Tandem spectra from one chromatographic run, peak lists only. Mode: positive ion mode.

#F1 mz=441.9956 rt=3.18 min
120.0395(0.330);121.0447(0.348);132.0440(0.409);169.1570(0.313);176.0567(0.487);177.0541(0.313);181.0194(0.365);281.0874(0.383);295.0934(1.000);296.0981(0.982)

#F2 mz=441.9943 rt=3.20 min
120.0474(0.250);133.0522(0.230);170.1472(0.291);176.0556(0.608);178.8250(0.270);277.0279(0.263);295.0917(1.000);296.0909(0.324);313.1066(0.270);379.8463(0.236)

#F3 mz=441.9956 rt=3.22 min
120.0439(0.732);134.0389(0.234);135.0385(0.288);173.1013(0.229);176.0583(0.590);256.9691(0.215);295.0934(1.000);296.0957(0.415);297.0921(0.215);313.0991(0.463)

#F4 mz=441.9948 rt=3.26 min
106.0405(0.077);108.0561(0.089);120.0445(0.447);121.0477(0.051);176.0566(0.760);177.0601(0.090);295.0936(1.000);296.0967(0.193)

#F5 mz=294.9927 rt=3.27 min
99.9129(0.220);106.0393(0.917);107.0393(0.245);108.0568(0.374);120.0467(0.651);148.0591(0.295);152.0396(0.199);176.0558(1.000);184.0119(0.212);195.0808(0.216)

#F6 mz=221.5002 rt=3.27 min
108.0554(0.238);119.0368(0.160);120.0449(0.682);126.0415(0.234);148.0513(1.000);165.0621(0.121);176.0573(0.539);177.0638(0.354);178.0709(0.160);191.0640(0.144)

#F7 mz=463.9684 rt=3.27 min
176.0571(0.427);198.0316(0.391);198.9359(0.391);290.0840(0.420);295.0905(0.558);296.1000(0.594);316.0849(0.341);317.0777(1.000);350.0809(0.362);447.9256(0.362)

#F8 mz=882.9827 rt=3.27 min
121.9418(0.438);239.7918(0.251);269.1148(0.345);295.0915(1.000);296.1034(0.591);357.0604(0.292);442.1357(0.433);500.4908(0.251);535.7588(0.298);539.1917(0.240)

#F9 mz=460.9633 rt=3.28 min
120.0416(0.381);156.9824(0.403);176.0527(0.627);295.0932(1.000);296.0910(0.664);306.0259(0.336);317.0668(0.455);325.0764(0.336);335.0901(0.343);367.0160(0.366)

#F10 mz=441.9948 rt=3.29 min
106.0418(0.068);108.0551(0.117);120.0439(0.219);121.0478(0.049);176.0575(0.808);177.0631(0.076);250.0787(0.042);295.0937(1.000);296.0941(0.148);313.1059(0.050)

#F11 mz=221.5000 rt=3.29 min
108.0577(0.166);120.0449(0.227);126.0423(0.109);130.0524(0.145);148.0490(1.000);149.0431(0.156);176.0584(0.450);177.0637(0.266);178.0745(0.182);198.0737(0.116)

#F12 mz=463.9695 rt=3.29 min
110.0954(0.494);120.0417(1.000);176.0586(0.571);198.0414(0.791);252.1046(0.494);256.0289(0.561);289.0829(0.571);315.0326(0.648);317.0687(0.879);406.4767(0.549)

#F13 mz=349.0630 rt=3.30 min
123.0080(0.746);131.0055(0.780);136.0605(0.864);185.0368(0.932);198.0136(0.644);202.8969(0.780);239.9740(1.000);246.9706(0.780);260.1631(0.932);293.1466(0.864)

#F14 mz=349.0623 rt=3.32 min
112.1216(1.000);145.0253(0.600);174.0873(0.636);187.1653(0.909);216.9761(0.437);218.9919(0.673);261.9316(0.746);290.1452(0.782)

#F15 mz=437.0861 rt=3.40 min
164.8389(0.265);187.0703(0.283);203.0938(0.524);216.1022(0.422);217.1093(0.283);232.1342(1.000);234.1428(0.271);295.0070(0.271);302.9599(0.277);309.3711(0.283)

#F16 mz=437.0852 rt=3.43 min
119.9482(0.411);199.1273(0.403);209.9456(0.380);211.1209(0.364);216.1007(0.954);232.1287(1.000);307.9655(0.403);315.2379(0.334);329.9035(0.426);389.4099(0.488)

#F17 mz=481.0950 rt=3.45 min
158.8410(0.688);214.9524(0.606);240.8629(1.000);271.0549(0.770);289.0076(0.770);316.0510(0.737);351.8787(0.688);369.9126(0.737);377.6815(0.885);390.9153(0.672)

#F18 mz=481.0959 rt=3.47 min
134.8305(0.923);215.0602(0.673);232.9655(0.942);234.9077(0.596);245.1006(0.923);262.9926(0.635);295.0922(0.673);297.9917(1.000);317.0742(0.846);395.8177(0.827)

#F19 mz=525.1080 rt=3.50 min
150.9691(1.000);185.9583(0.789);242.7629(0.667);300.7913(0.737);302.9318(0.859);335.9857(0.754);394.8559(0.824);427.1821(0.649);458.1989(0.684);523.2655(0.754)

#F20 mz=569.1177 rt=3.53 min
145.0612(0.750);231.0585(0.693);236.9588(1.000);241.9294(0.731);282.0725(0.693);337.9293(0.712);353.9721(0.596);354.9276(0.846);418.7623(0.577);428.4293(0.827)

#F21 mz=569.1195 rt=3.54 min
101.9465(1.000);109.0679(0.933);175.1051(0.500);204.9146(0.550);292.8603(0.550);294.8972(0.583);306.8971(0.500);357.8470(0.517);399.2023(0.767);490.5714(0.850)

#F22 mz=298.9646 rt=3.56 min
138.9637(0.366);141.0502(0.398);158.9260(0.366);158.9988(0.382);164.9818(0.350);167.0611(1.000);178.9926(0.325);185.0681(0.553);195.0570(0.585);245.0724(0.325)

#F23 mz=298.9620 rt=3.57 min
119.0193(0.239);134.9530(0.230);140.0504(0.254);155.0634(0.263);167.0601(1.000);168.0639(0.230);185.0738(0.636);192.0021(0.254);192.2118(0.234);213.0660(0.244)

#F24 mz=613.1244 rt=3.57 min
249.8345(0.824);251.0598(0.725);278.0924(0.784);405.1777(0.706);409.4193(0.824);414.2743(0.686);441.0990(0.824);447.0883(1.000);507.1388(0.608);532.0115(0.765)

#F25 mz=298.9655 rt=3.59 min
131.9893(0.200);140.0514(0.149);142.0618(0.177);159.0493(0.177);167.0629(1.000);168.0537(0.157);180.9099(0.192);183.0524(0.161);185.0709(0.541);186.0737(0.184)

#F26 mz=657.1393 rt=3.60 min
169.9477(0.691);232.9323(0.763);272.0455(0.800);306.8558(0.818);331.8656(0.873);373.1966(0.782);436.9168(0.836);549.2822(1.000);575.1938(0.654);648.5604(0.691)

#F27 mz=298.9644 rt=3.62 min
101.9486(0.296);140.0495(0.350);142.0591(0.189);155.0659(0.235);166.9666(0.222);167.0613(0.448);167.0926(0.185);185.0702(1.000);195.0617(0.206);239.0932(0.189)

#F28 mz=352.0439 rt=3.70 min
134.0528(0.400);135.0755(0.427);153.0845(0.400);160.0767(0.491);164.9537(0.436);172.0738(0.400);175.0999(0.482);189.1007(0.782);191.1152(0.400);217.0961(1.000)

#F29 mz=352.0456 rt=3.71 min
127.1368(0.427);146.0613(0.608);148.0829(0.448);160.0788(1.000);175.0999(0.413);177.9903(0.392);188.0814(0.427);189.0994(0.762);217.0966(0.623);217.1234(0.441)

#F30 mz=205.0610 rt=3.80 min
116.0694(0.287);116.9351(0.337);159.0968(0.287);171.0676(0.208);190.0874(1.000);191.0931(0.337)

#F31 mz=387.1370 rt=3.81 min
156.9427(0.543);165.0548(0.424);178.1204(0.435);205.0828(0.478);205.1351(1.000);206.1302(0.565);206.9797(0.424);209.0148(0.609);219.0745(0.554);229.9678(0.457)

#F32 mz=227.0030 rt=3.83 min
113.0423(0.097);128.9565(0.103);136.9346(0.091);140.0493(0.457);167.0599(1.000);168.0618(0.095);185.0691(0.408);186.0831(0.115);191.0022(0.095);193.9539(0.097)

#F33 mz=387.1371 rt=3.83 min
134.9991(0.443);154.0611(0.409);165.0550(0.669);166.0546(0.417);205.0830(0.443);205.1310(1.000);246.1235(0.435);275.1692(0.374);275.8927(0.539);317.8896(0.374)

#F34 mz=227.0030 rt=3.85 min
113.0416(0.094);121.9508(0.089);138.9651(0.092);140.0504(0.527);166.0512(0.163);167.0593(1.000);168.0655(0.106);185.0724(0.232);186.0670(0.083);204.1035(0.076)

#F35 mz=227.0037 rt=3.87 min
113.0382(0.042);125.9703(0.041);140.0491(0.758);141.0545(0.081);158.0942(0.046);166.0486(0.098);167.0604(1.000);168.0631(0.141);169.0613(0.050);185.0722(0.124)

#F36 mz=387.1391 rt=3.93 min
101.9502(0.325);119.0689(0.389);150.0278(0.667);165.0552(1.000);166.0572(0.587);179.1231(0.365);205.1329(0.563);206.1290(0.381);243.0575(0.381);298.3008(0.389)

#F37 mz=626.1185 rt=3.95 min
120.0722(0.893);167.0101(0.768);205.1311(0.732);278.8660(0.839);314.8805(0.714);423.2094(1.000);428.7589(0.786);429.9838(0.714);433.2131(0.679);448.9584(0.875)

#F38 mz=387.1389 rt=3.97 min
107.0137(0.086);150.0329(0.129);152.8850(0.062);155.9915(0.061);178.1214(0.165);179.1296(0.065);191.9358(0.072);196.1352(0.062);205.1313(1.000);206.1353(0.150)

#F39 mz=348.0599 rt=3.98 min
100.9901(0.412);162.0542(1.000);163.0573(0.412);177.1176(0.321);189.1664(0.305);220.0032(0.420);229.1139(0.382);233.1020(0.313);277.1934(0.305);300.0874(0.313)

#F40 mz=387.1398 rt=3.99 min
113.9138(0.080);147.0650(0.075);148.9877(0.080);165.0484(0.075);178.1193(0.278);196.1361(0.066);205.0287(0.071);205.1306(1.000);206.1362(0.173);257.0458(0.066)

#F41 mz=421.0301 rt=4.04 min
116.9845(0.505);147.0684(0.600);156.0289(0.421);160.0722(0.474);173.0804(0.421);193.0431(0.547);218.1158(1.000);232.9714(0.505);296.0843(0.453);357.2110(0.442)

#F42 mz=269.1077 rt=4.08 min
97.0355(0.169);131.0830(0.131);142.0649(0.148);143.0727(0.521);144.0764(0.145);152.0962(0.172);158.0960(1.000);159.0995(0.152);159.9213(0.148);213.1294(0.131)

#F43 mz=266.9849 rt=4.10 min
114.0455(0.142);143.0734(0.190);155.0565(0.098);158.0958(0.159);168.0688(0.686);169.0749(0.099);183.0549(1.000);184.0565(0.141);252.0536(0.600);253.0577(0.111)

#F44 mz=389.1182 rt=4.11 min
120.0853(0.904);176.9296(1.000);241.0510(0.827);242.9272(0.866);292.8704(0.923);315.0571(0.789);336.8947(0.827);342.9824(0.750);343.0893(0.615);364.8840(0.654)

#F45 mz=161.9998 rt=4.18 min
100.0221(0.418);101.9484(0.482);109.8717(0.509);116.0486(0.782);120.0438(0.155);130.8801(0.045);132.0828(0.382);144.0452(1.000)

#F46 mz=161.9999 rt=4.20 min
104.0288(0.128);116.0488(1.000);116.1015(0.128);117.0501(0.142);120.0447(0.111);121.0490(0.101);134.0592(0.113);144.0447(0.821);145.0446(0.120);145.0804(0.103)

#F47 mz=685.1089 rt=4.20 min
184.0374(0.279);354.1669(1.000);355.1711(0.141)

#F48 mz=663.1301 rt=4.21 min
134.1288(0.120);144.0590(0.108);161.9309(0.118);162.0555(1.000);163.0598(0.231);176.0703(0.106);354.1642(0.129);449.7642(0.115);495.0824(0.134);549.1086(0.115)

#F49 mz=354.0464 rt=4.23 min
107.0838(0.090);128.0856(0.085);162.0551(0.124);184.0368(1.000);185.0368(0.172);193.1239(0.106);197.0709(0.085);214.1156(0.087);218.0140(0.112);342.2422(0.083)

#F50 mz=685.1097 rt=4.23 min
184.0362(0.347);354.1681(1.000);355.1697(0.245);356.1711(0.069)

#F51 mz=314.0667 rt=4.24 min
121.0272(0.301);134.0183(0.437);135.1196(0.330);144.0420(0.388);160.9549(0.330);162.0592(1.000);163.0549(0.214);167.0823(0.388);243.9180(0.456);255.1094(0.252)

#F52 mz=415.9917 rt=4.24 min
154.9370(0.453);181.0731(0.538);201.0038(0.943);213.1208(0.557);236.0212(1.000);246.0051(0.490);249.0424(0.566);270.0890(0.434);372.1128(0.576);388.1499(0.434)

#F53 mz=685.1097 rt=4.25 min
184.0374(0.356);354.1675(1.000);355.1687(0.194)

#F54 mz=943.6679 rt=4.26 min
184.0350(0.533);185.0341(0.600);354.1660(1.000);355.1707(0.478);355.1781(0.600);370.1421(0.444);518.0258(0.433);646.9845(0.444);684.9731(0.444);782.3656(0.433)

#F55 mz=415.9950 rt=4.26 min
141.0243(0.684);142.0733(0.421);161.9842(0.558);218.0146(1.000);246.7392(0.453);248.0286(0.432);266.0321(0.600);285.8828(0.474);355.0966(0.484);372.1090(0.769)

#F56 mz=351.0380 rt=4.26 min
107.0838(0.402);115.0104(0.412);130.0188(0.392);162.0527(0.443);184.0368(1.000);199.0372(0.670);200.0042(0.938);207.0800(0.402);218.0330(0.536);236.0193(0.485)

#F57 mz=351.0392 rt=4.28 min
168.8828(0.330);184.0381(1.000);204.0666(0.468);257.9177(0.553);287.1226(0.383);349.1993(0.309)

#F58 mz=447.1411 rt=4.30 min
146.0603(0.600);155.1799(0.800);158.8785(0.908);173.0806(0.631);189.0956(0.631);189.1126(0.754);191.1179(0.831);203.0756(0.739);209.1012(1.000);353.9574(0.600)

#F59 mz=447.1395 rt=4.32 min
132.0421(0.189);132.9949(0.189);134.0603(0.378);189.0653(0.205);189.1015(1.000);190.0737(0.205);191.1248(0.358);202.9195(0.220);203.1100(0.201);292.0877(0.228)

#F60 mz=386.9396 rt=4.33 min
142.9904(0.436);163.0473(0.406);230.8832(0.446);231.0559(0.416);247.0612(0.406);257.0393(0.792);259.0583(1.000);264.8679(0.555);313.0292(0.485);341.0502(0.456)

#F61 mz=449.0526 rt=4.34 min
146.0614(0.235);147.0689(0.304);160.0751(0.137);173.0838(0.269);189.1023(1.000);190.1060(0.252);191.1152(0.109);203.1104(0.128);231.1013(0.216);447.2919(0.203)

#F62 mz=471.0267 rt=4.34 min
130.0641(0.610);132.0803(0.963);133.0821(0.598);160.0924(0.792);187.0857(1.000);211.0808(0.549);212.0817(0.573);213.0770(0.634);238.1736(0.549);254.0926(0.646)

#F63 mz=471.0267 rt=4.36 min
132.0814(0.236);133.0912(0.162);163.0243(0.171);189.1226(0.217);211.0840(1.000);212.0855(0.427);213.1031(0.230);254.1009(0.275);338.6504(0.168);438.0316(0.210)

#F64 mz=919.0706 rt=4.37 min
211.0820(0.049);471.1886(1.000);472.1895(0.410);473.1873(0.047);789.9925(0.072)

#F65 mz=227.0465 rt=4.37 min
116.0607(0.369);120.9570(0.354);129.0672(0.315);132.9007(0.369);145.0660(0.300);146.0635(0.369);161.0709(0.400);167.0538(0.308);200.0688(0.400);218.0932(1.000)

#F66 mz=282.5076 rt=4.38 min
171.0154(0.402);188.9803(0.409);189.1031(0.402);204.9003(0.417);215.0863(0.538);225.1011(0.424);232.0612(0.402);233.0169(0.424);262.0926(1.000);262.1764(0.508)

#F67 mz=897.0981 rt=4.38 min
147.0549(0.084);189.1028(0.112);191.1246(0.089);205.1283(0.082);276.9416(0.095);350.8298(0.092);437.0824(0.087);449.2066(1.000);450.2066(0.338);471.1860(0.136)

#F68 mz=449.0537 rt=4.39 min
134.0607(0.072);146.0603(0.351);147.0663(0.161);160.0757(0.104);173.0854(0.181);189.1028(1.000);190.1068(0.152);203.1077(0.064);231.1040(0.108);232.1159(0.067)

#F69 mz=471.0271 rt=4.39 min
159.0957(0.210);168.0465(0.360);187.0878(0.306);211.0826(1.000);212.0890(0.463);254.1025(0.374);255.1081(0.331);360.1284(0.185);389.4760(0.196);449.1976(0.203)

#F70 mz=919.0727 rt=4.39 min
471.1890(1.000);472.1918(0.282);473.1930(0.066)

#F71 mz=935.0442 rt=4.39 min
130.9667(0.107);217.0611(0.102);379.2220(0.096);391.1117(0.112);471.1880(0.294);472.1909(0.157);487.1635(1.000);488.1680(0.392);489.1716(0.333);804.8420(0.102)

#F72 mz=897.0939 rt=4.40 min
161.0710(0.068);286.0846(0.071);449.2036(1.000);449.8572(0.068);450.2137(0.258);451.2043(0.114);471.1821(0.107);472.1923(0.135);578.1418(0.067);619.8068(0.068)

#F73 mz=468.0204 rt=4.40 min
189.0993(0.453);190.1060(0.345);211.0831(1.000);212.0891(0.345);213.1046(0.430);231.1039(0.252);255.1018(0.267);347.1305(0.244);348.1436(0.229);449.2122(0.415)

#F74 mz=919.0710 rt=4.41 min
211.0838(0.040);471.1889(1.000);472.1906(0.338);473.1964(0.056)

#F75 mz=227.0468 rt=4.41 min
105.0708(0.586);120.0505(0.471);145.0685(0.519);146.0674(0.596);148.9463(0.375);156.9676(0.404);163.1185(0.481);168.0690(0.404);189.1056(1.000);218.0966(0.875)

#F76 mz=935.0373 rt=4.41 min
325.1162(0.122);343.9306(0.095);351.9382(0.092);471.1848(0.289);472.1999(0.115);487.1591(1.000);488.1687(0.252);489.1433(0.157);849.0515(0.111);915.3006(0.118)

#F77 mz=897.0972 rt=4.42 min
190.1204(0.090);231.1131(0.102);389.9241(0.102);425.4564(0.100);449.2079(1.000);450.2112(0.497);451.2135(0.106);471.1900(0.154);472.1873(0.160);472.2275(0.102)

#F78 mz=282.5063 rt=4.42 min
128.0631(0.542);145.0418(0.594);154.0489(1.000);163.0600(0.531);177.0357(0.635);189.1091(0.479);211.0901(0.667);226.0579(0.490);227.0705(0.562);244.0734(0.583)

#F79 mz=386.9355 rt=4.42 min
160.0497(0.829);188.0432(0.549);229.0521(1.000);231.0644(0.694);232.0671(0.396);257.0438(0.676);259.0606(0.757);260.0671(0.541);310.0468(0.432);313.0307(0.694)

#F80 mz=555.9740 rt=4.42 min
275.0539(0.563);286.0914(0.455);294.0845(0.473);354.1783(0.473);421.0342(0.446);421.9045(0.391);471.1889(1.000);472.1887(0.673);473.2314(0.391);532.2869(0.418)

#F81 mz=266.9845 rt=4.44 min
141.1039(0.095);155.1100(0.063);168.1253(0.476);169.1274(0.075);183.1159(1.000);184.1183(0.112);188.9914(0.067);224.2095(0.069);252.1373(0.473);253.1379(0.118)

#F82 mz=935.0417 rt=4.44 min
335.6819(0.058);449.3678(0.061);471.3414(0.075);472.3473(0.100);484.3530(0.065);487.3239(1.000);488.3282(0.543);489.3275(0.148);490.3329(0.087);680.9349(0.065)

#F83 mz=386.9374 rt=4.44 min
203.1391(0.637);215.1493(0.418);229.1197(0.831);231.1394(0.736);257.1303(0.343);257.1719(0.602);259.1459(1.000);269.1253(0.398);285.1761(0.333);341.1725(0.358)

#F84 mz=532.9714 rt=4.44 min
162.1088(1.000);178.0761(0.260);190.1086(0.239);226.1350(0.243);253.1667(0.342);254.1682(0.292);273.1434(0.345);291.1667(0.289);297.1808(0.215);298.1995(0.306)

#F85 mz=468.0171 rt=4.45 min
146.1064(0.225);173.1424(0.208);189.1601(0.322);211.1552(1.000);212.1614(0.175);218.1418(0.241);231.1721(0.208);254.1869(0.251);262.1783(0.186);449.3583(0.351)

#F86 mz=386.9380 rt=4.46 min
191.1013(0.213);203.1363(0.210);229.1237(0.336);231.1420(0.866);257.1315(0.351);259.1468(1.000);260.1516(0.356);285.1686(0.356);313.1417(0.490);341.1730(0.542)

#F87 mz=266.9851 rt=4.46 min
100.8759(0.085);108.0941(0.081);168.1239(0.772);169.1286(0.170);183.1164(1.000);184.0005(0.087);184.1190(0.121);227.7616(0.081);252.1376(0.333);253.1388(0.292)

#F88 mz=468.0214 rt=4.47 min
187.1134(0.545);211.1559(0.991);213.1656(1.000);236.1836(0.618);336.6601(0.536);337.1790(0.482);347.2411(0.473);377.9270(0.473);449.3475(0.673);460.4894(0.473)

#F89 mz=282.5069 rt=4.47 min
142.8786(0.537);154.0928(0.579);155.0630(0.610);163.1118(1.000);172.0868(0.547);184.1139(0.579);194.0852(0.631);195.0877(0.537);253.1667(0.853);262.1749(0.558)

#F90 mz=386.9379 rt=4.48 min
175.0742(0.206);203.0705(0.441);229.0507(0.236);231.0659(0.631);257.0446(0.219);257.0803(0.197);259.0593(1.000);285.0728(0.228);313.0342(0.340);341.0674(0.267)

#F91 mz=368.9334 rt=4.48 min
172.0483(0.528);175.0754(0.591);188.0510(1.000);200.0551(0.451);203.0701(0.711);231.0648(0.796);241.0865(0.458);259.0591(0.437);285.0742(0.669);313.0351(0.437)

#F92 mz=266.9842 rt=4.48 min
141.0613(0.128);142.1422(0.101);150.0294(0.092);155.0589(0.094);168.0682(0.657);169.0730(0.261);183.0556(1.000);185.0695(0.124);252.0520(0.666);253.0580(0.229)

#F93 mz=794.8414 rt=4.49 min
217.7864(0.105);337.0667(0.215);363.0522(0.139);364.0526(0.135);365.0605(0.242);374.0284(0.114);391.0324(0.114);409.0511(1.000);410.0532(0.152);510.3220(0.137)

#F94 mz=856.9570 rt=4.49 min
229.0153(0.219);328.9245(0.244);409.0614(0.363);425.0159(0.224);431.0512(0.224);454.0298(0.254);463.0435(0.293);471.1914(1.000);472.1833(0.433);610.0456(0.249)

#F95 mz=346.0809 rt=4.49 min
106.0668(0.147);111.0748(0.122);134.0322(0.137);134.0589(0.250);136.1721(0.137);161.0535(0.175);176.0712(1.000);178.0683(0.144);187.9779(0.188);318.1706(0.119)

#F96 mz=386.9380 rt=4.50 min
160.0527(0.160);175.0762(0.304);203.0707(0.401);229.0491(0.450);231.0651(0.887);257.0454(0.218);259.0593(1.000);285.0764(0.161);313.0356(0.261);341.0658(0.290)

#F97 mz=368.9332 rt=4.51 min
115.0554(0.206);175.0719(0.238);203.0719(0.219);229.0520(0.344);231.0648(1.000);259.0598(0.337);260.0625(0.351);313.0279(0.376);313.0632(0.178);314.0663(0.189)

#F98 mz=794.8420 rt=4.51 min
321.0745(0.078);337.0692(0.218);348.0553(0.106);365.0590(0.108);366.0732(0.101);379.7501(0.072);391.0466(0.152);409.0529(1.000);410.0548(0.336);412.0620(0.078)

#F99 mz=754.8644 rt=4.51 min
165.0563(0.120);231.0665(0.183);259.0590(0.528);313.0318(0.421);314.0349(0.157);341.0671(0.170);354.0328(0.155);369.0600(1.000);370.0629(0.194);371.0699(0.122)

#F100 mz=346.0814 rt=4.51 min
112.9538(0.144);131.0308(0.099);132.0672(0.082);134.0603(0.122);135.1128(0.127);137.1307(0.102);152.1456(0.087);161.0410(0.114);176.0697(1.000);177.0731(0.189)

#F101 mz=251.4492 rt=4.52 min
121.0646(0.479);145.0328(0.489);158.0094(0.511);158.0369(0.521);166.0140(0.489);169.0536(0.479);192.0107(0.670);193.0269(0.511);199.0038(0.500);234.9446(1.000)

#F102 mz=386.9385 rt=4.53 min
201.0544(0.211);203.0703(0.223);229.0499(0.226);231.0646(0.756);259.0603(1.000);260.0638(0.151);285.0730(0.196);313.0337(0.216);313.0667(0.151);341.0638(0.227)

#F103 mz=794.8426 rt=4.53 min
321.0709(0.098);322.0804(0.123);347.0543(0.132);365.0658(0.138);381.0613(0.123);391.0518(0.095);392.0416(0.092);409.0530(1.000);410.0550(0.208);411.0688(0.093)

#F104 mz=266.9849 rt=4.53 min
141.0558(0.148);167.0631(0.109);168.0679(0.593);169.0723(0.215);183.0560(1.000);183.0841(0.079);184.0583(0.170);188.0188(0.073);252.0530(0.343);253.0585(0.114)

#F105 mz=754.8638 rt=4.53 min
231.0608(0.158);259.0590(0.935);260.0593(0.141);297.0718(0.183);301.0785(0.145);313.0354(0.592);313.0669(0.271);341.0653(0.181);369.0607(1.000);370.0656(0.293)

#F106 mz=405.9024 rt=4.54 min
131.0466(0.490);245.0478(0.500);257.0459(1.000);272.9620(0.625);325.0782(0.552);341.0745(0.896);346.0461(0.573);347.0558(0.792);357.1437(0.656);389.0541(0.677)

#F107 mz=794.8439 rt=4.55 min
215.0314(0.101);321.0726(0.091);337.0650(0.310);341.0706(0.083);347.0545(0.144);363.0442(0.130);365.0612(0.106);409.0530(1.000);410.0536(0.227);411.0574(0.094)

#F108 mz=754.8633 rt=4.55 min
231.0647(0.176);259.0590(0.672);260.0640(0.203);301.0732(0.165);313.0357(0.386);314.0312(0.102);341.0645(0.309);342.0705(0.120);369.0600(1.000);370.0627(0.267)

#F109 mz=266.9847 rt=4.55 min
168.0682(0.577);171.0573(0.107);183.0541(1.000);184.0577(0.231);188.0269(0.089);194.0734(0.120);237.1552(0.083);252.0539(0.542);253.0574(0.150);254.0806(0.087)

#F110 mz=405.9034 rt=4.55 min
208.0144(0.356);259.0520(1.000);285.9368(0.316);313.0576(0.333);317.0283(0.477);356.0575(0.489);360.2678(0.310);371.0388(0.328);389.0502(0.425);396.9473(0.328)

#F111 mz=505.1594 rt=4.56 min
158.9438(0.667);180.0889(0.597);181.0705(0.611);261.0404(0.653);265.2278(0.764);299.0786(0.667);313.1703(0.750);330.0732(0.625);341.0578(1.000);418.0422(0.625)

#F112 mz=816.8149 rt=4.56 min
114.9145(0.190);343.0554(0.346);386.0627(0.202);387.0534(0.316);388.0833(0.190);404.0569(0.202);431.0325(1.000);432.0396(0.232);582.3906(0.266);584.5344(0.224)

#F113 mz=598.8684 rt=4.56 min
315.0861(0.448);339.0596(0.414);341.0609(0.701);347.0499(1.000);348.0438(0.563);360.0338(0.506);361.0458(0.540);370.0540(0.454);371.0503(0.414);415.0309(0.529)

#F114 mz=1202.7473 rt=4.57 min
284.0217(0.088);343.0475(0.116);365.0685(0.112);370.0274(0.099);387.0475(0.177);388.0425(0.172);431.0347(1.000);432.0385(0.352);659.1354(0.088);926.5533(0.110)

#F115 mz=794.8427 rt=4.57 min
321.0732(0.232);337.0645(0.180);338.0793(0.100);347.0512(0.109);348.0536(0.124);365.0666(0.155);391.0495(0.179);409.0516(1.000);410.0572(0.179);411.0676(0.179)

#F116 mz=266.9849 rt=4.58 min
127.0224(0.154);131.0056(0.163);142.0710(0.147);143.0643(0.160);168.0699(1.000);169.0687(0.154);183.0553(0.866);184.0613(0.219);252.0510(0.935);253.0474(0.157)

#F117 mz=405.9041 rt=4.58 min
177.0596(0.299);194.0928(0.299);231.0632(0.463);259.0589(1.000);270.0609(0.293);297.0752(0.305);321.3057(0.311);341.0696(0.311);363.0437(0.299);375.0442(0.360)

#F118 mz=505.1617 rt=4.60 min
123.0809(0.684);162.0729(1.000);170.0617(0.666);171.1040(0.772);268.2395(0.860);336.3947(0.807);337.0886(0.719);373.1309(0.719);432.3563(1.000);461.2930(0.684)

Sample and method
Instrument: maXis
Study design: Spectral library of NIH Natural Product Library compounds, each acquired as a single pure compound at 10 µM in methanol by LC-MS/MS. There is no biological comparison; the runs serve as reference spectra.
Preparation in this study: Compounds diluted from 10 mM DMSO stock to 10 µM in methanol; Kinetex C18 column, 7 min water-acetonitrile gradient with 0.1% formic acid; maXis qTOF, positive ESI, data-dependent MS/MS.
Run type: standard
Method: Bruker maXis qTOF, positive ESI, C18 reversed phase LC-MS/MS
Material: natural product library compound MLS001304016
Title: NIH Natural Products Library
